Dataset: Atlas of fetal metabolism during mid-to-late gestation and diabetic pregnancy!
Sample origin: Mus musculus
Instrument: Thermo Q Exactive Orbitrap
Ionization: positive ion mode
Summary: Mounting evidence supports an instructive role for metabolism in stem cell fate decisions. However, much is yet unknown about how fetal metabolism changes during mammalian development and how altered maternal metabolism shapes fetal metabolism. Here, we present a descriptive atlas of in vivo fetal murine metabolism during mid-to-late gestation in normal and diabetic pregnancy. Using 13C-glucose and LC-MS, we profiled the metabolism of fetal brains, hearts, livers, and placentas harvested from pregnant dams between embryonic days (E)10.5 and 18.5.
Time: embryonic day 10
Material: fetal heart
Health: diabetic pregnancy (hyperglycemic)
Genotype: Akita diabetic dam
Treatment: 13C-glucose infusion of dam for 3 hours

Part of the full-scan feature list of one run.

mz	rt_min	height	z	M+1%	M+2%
175.0967	6.61	8.2e4	-	-	-
502.3166	6.61	5.9e4	-	-	-
278.2480	6.61	5.8e4	-	-	-
181.0084	6.61	5.5e4	-	-	-
256.2635	6.61	5.5e4	-	-	-
157.0861	6.61	5.3e4	-	-	-
297.2903	6.61	5.1e4	-	-	-
284.2948	6.61	4.8e4	-	-	-
404.2069	6.61	4.4e4	-	-	-
212.0152	6.61	4.0e4	-	-	-
341.1554	6.61	4.0e4	-	-	-
385.3424	6.61	3.8e4	-	-	-
296.2583	6.61	3.7e4	-	-	-
197.0786	6.61	3.6e4	-	-	-
262.0453	6.61	3.4e4	-	-	-
298.2741	6.61	2.9e4	-	-	-
298.9958	6.61	2.5e4	-	-	-
342.2023	6.61	2.4e4	-	-	-
410.1241	6.61	2.4e4	-	-	-
387.1798	6.61	2.1e4	-	-	-
131.0818	6.61	1.9e4	-	-	-
265.2527	6.61	1.8e4	-	-	-
180.0445	6.61	1.4e4	-	-	-
315.1584	6.67	2.0e5	-	-	-
149.1286	6.67	8.4e4	-	-	-
352.1015	6.67	5.0e4	-	-	-
291.0216	6.67	2.8e4	-	-	-
480.1279	6.67	2.7e4	-	-	-
344.0906	6.67	2.5e4	-	-	-
185.0561	6.67	2.0e4	-	-	-
199.0829	6.67	2.0e4	-	-	-
232.0606	6.67	1.9e4	-	-	-
334.1399	6.67	1.7e4	-	-	-
250.0680	6.67	1.3e4	-	-	-
235.0927	6.72	1.9e5	-	-	-
262.1288	6.72	6.9e4	-	-	-
210.0765	6.72	5.5e4	-	-	-
277.0141	6.72	5.3e4	-	-	-
430.1257	6.72	3.4e4	-	-	-
150.1279	6.72	3.3e4	-	-	-
810.1339	6.72	3.3e4	-	-	-
329.0414	6.72	2.1e4	-	-	-
275.1351	6.72	2.1e4	-	-	-
298.0964	6.72	2.0e4	-	-	-
286.1147	6.78	1.7e5	1	12	-
208.0784	6.78	7.3e4	-	-	-
204.0982	6.78	6.4e4	-	-	-
292.0357	6.78	4.3e4	-	-	-
225.0736	6.78	3.3e4	-	-	-
176.1283	6.78	3.1e4	-	-	-
259.0928	6.78	2.7e4	-	-	-
416.1563	6.78	2.5e4	-	-	-
210.0853	6.78	2.4e4	-	-	-
183.1496	6.78	2.3e4	-	-	-
212.0869	6.83	1.9e5	-	-	-
165.0760	6.83	1.8e5	-	-	-
304.0868	6.83	1.7e5	-	-	-
212.0129	6.83	1.7e5	-	-	-
408.1438	6.83	1.6e5	1	19	-
322.1067	6.83	1.6e5	-	-	-
289.0490	6.83	1.4e5	-	-	-
313.9833	6.83	1.3e5	-	-	-
186.0968	6.83	1.3e5	-	-	-
206.1335	6.83	1.2e5	-	-	-
201.0161	6.83	1.2e5	-	-	-
220.1180	6.83	1.1e5	-	-	-
256.1657	6.83	1.0e5	-	-	-
147.0654	6.83	8.1e4	-	-	-
202.0715	6.83	7.7e4	1	23	-
162.0764	6.83	7.7e4	-	-	-
221.0424	6.83	7.7e4	-	-	-
718.0222	6.83	7.5e4	-	-	-
212.0545	6.83	7.5e4	-	-	-
203.0917	6.83	6.8e4	-	-	-
669.1806	6.83	6.6e4	1	47	41
388.1074	6.83	6.5e4	-	-	-
212.1751	6.83	6.5e4	-	-	-
309.0420	6.83	6.1e4	-	-	-
720.0196	6.83	6.1e4	-	-	-
212.0816	6.83	6.1e4	-	-	-
716.0249	6.83	6.1e4	-	-	-
307.0595	6.83	5.7e4	-	-	-
264.1080	6.83	5.6e4	-	-	-
226.1089	6.83	5.0e4	-	-	-
390.1332	6.83	4.9e4	-	-	-
228.1232	6.83	4.6e4	-	-	-
356.0914	6.83	4.6e4	-	-	-
188.1033	6.83	4.5e4	-	-	-
318.9389	6.83	3.9e4	-	-	-
380.0967	6.83	3.7e4	-	-	-
286.1495	6.83	3.7e4	-	-	-
204.0868	6.83	3.5e4	-	-	-
248.1127	6.83	3.5e4	-	-	-
336.0531	6.83	3.4e4	-	-	-
129.0410	6.83	3.4e4	-	-	-
722.0160	6.83	3.3e4	-	-	-
80.9486	6.83	3.3e4	-	-	-
714.0283	6.83	3.3e4	-	-	-
268.1033	6.83	3.2e4	-	-	-
242.1236	6.83	3.1e4	-	-	-
